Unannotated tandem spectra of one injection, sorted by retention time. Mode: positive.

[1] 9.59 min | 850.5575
784.5848:10 783.5725:42 782.5651:100 724.5043:15 723.4910:45 600.5036:22 599.4999:40 578.5234:8 577.5165:17 146.9814:92

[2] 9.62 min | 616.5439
616.5438:72 614.5717:11 614.5306:11 613.5346:7 599.5306:32 599.4233:7 598.5283:66 464.4209:10 463.4113:31 462.4035:100

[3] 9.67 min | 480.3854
480.3862:100 478.4127:1 478.3377:1 477.3799:1 436.3962:1 436.2636:1 430.4048:1 423.3428:1 196.1196:1 121.1063:1

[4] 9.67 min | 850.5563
784.5851:10 783.5794:46 782.5673:100 724.4814:12 723.4908:47 600.5043:21 599.4968:42 578.5225:10 577.5212:29 146.9815:69

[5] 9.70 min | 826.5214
826.5231:100 824.6121:2 824.5059:4 527.2572:3 526.2527:10 212.0995:3 198.0921:3 184.0733:17 146.9788:7 100.1116:19

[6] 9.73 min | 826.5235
826.5204:100 824.6124:4 824.5302:2 823.6098:2 527.2576:4 526.2569:8 198.0883:3 184.0733:14 146.9819:3 100.1129:11

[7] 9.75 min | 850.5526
784.5718:11 783.5671:41 782.5668:100 725.5042:10 724.4874:14 723.4893:51 600.5015:27 599.4929:35 577.5229:23 146.9806:73

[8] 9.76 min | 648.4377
648.4401:50 646.6293:31 646.5337:19 645.6339:14 645.5991:12 505.3468:13 447.2942:17 380.2446:20 266.2834:100 264.2684:33

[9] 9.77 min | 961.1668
961.1663:9 827.5183:2 826.5278:4 493.4114:6 492.4093:35 491.4038:100 186.1228:1

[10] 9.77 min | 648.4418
648.4407:32 646.6215:27 646.5496:27 645.6006:19 645.5435:12 645.5112:11 467.3051:10 447.2943:15 266.2832:100 264.2669:23

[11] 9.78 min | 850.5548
784.5721:10 783.5675:41 782.5613:87 724.5024:19 723.4924:49 600.4986:16 599.4986:39 578.5263:13 577.5133:16 146.9801:100

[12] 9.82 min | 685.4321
685.4329:100 684.6342:1

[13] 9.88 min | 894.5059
894.5090:5 829.5077:4 828.5167:21 827.5289:52 827.4318:11 826.5238:100 825.5190:7 824.5042:12 723.4919:4 526.2541:6

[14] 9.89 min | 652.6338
650.6429:16 650.5621:6 649.6379:16 635.5835:3 588.5317:6 268.2893:5 267.2888:23 266.2811:100 264.2635:3 240.2702:5

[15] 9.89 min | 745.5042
743.6569:11 743.5749:34 742.6797:10 742.5644:13 729.6059:19 728.5944:49 200.0930:65 196.0934:15 185.0715:27 184.0703:100

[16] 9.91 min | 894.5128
892.7156:3 829.5405:4 828.5298:16 827.5259:51 826.5252:100 826.3160:4 825.5295:4 824.5078:15 824.4562:4 749.5076:5

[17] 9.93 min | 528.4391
528.4396:100 526.5167:4 512.4293:3 511.4593:3 510.4228:4 444.3801:4 143.0695:8 142.1233:15 142.0982:5 110.0618:3

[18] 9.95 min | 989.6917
989.6969:88 795.5399:16 783.5706:30 782.5684:50 506.4325:31 505.4191:100 505.3286:24 215.1419:22 186.1227:29 157.1214:16

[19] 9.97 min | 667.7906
667.7888:100 665.6320:52 665.5729:46 665.5278:62 664.5412:47 447.2946:27 409.2640:30 389.2526:25 280.2994:28 266.2855:25

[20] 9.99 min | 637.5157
637.5143:100 635.5949:6 635.5196:3 634.5946:6 634.5366:3 255.2809:3 254.2841:24 254.2287:2 252.2695:2 240.2644:5

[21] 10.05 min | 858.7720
858.7699:100 856.7530:10 800.5231:8 799.5283:11 773.5103:17 676.5350:8 675.5270:21 650.5225:14 649.5141:23 146.9827:42

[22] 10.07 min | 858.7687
858.7663:100 856.7469:11 800.5175:8 799.5237:18 774.5060:7 773.5005:10 675.5292:21 650.5047:13 649.5172:21 146.9818:35

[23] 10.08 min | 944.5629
810.5970:24 809.5854:49 809.5201:14 808.5767:100 750.5106:32 749.5131:58 626.5206:18 625.5203:48 603.5000:11 146.9807:55

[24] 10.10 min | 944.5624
810.5858:26 809.5895:52 809.5112:13 808.5842:100 808.4487:15 750.5153:24 749.5123:42 626.5193:20 625.5153:43 146.9830:63

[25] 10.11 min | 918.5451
784.5869:9 783.5736:50 782.5674:100 782.4689:19 724.4951:24 723.4929:34 723.4224:13 599.5028:32 577.5282:15 146.9823:58

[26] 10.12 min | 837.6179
837.6217:31 750.5069:15 749.5106:24 651.5305:14 650.5179:24 625.5131:45 603.5264:20 212.1040:90 184.0714:100 146.9818:86

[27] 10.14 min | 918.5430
784.5776:10 783.5667:45 782.5663:100 724.4915:16 723.4957:42 601.5050:10 600.4964:15 599.4982:39 577.5157:16 146.9818:58

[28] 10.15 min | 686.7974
686.7917:87 684.6484:100 684.5261:31 683.6484:34 683.5797:22 683.5246:30 621.4174:40 620.4191:36 409.2713:35 157.0997:22

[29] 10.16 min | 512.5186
512.5183:100 510.4146:5 509.4130:4 318.2332:2 283.2671:3 258.2824:2 257.2618:2 256.2600:6 180.1396:2 102.0959:2

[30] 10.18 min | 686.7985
686.8030:100 684.6397:35 684.5818:20 679.4590:12 621.4163:15 616.5680:14 447.2929:12 438.7930:12 409.2678:12 117.0923:12

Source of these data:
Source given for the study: animalia
Instrument: maXis
Preparation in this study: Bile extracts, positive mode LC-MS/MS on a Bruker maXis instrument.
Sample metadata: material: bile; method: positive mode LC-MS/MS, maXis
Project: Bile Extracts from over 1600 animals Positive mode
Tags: Bile Acids, Animals, Bile Salts
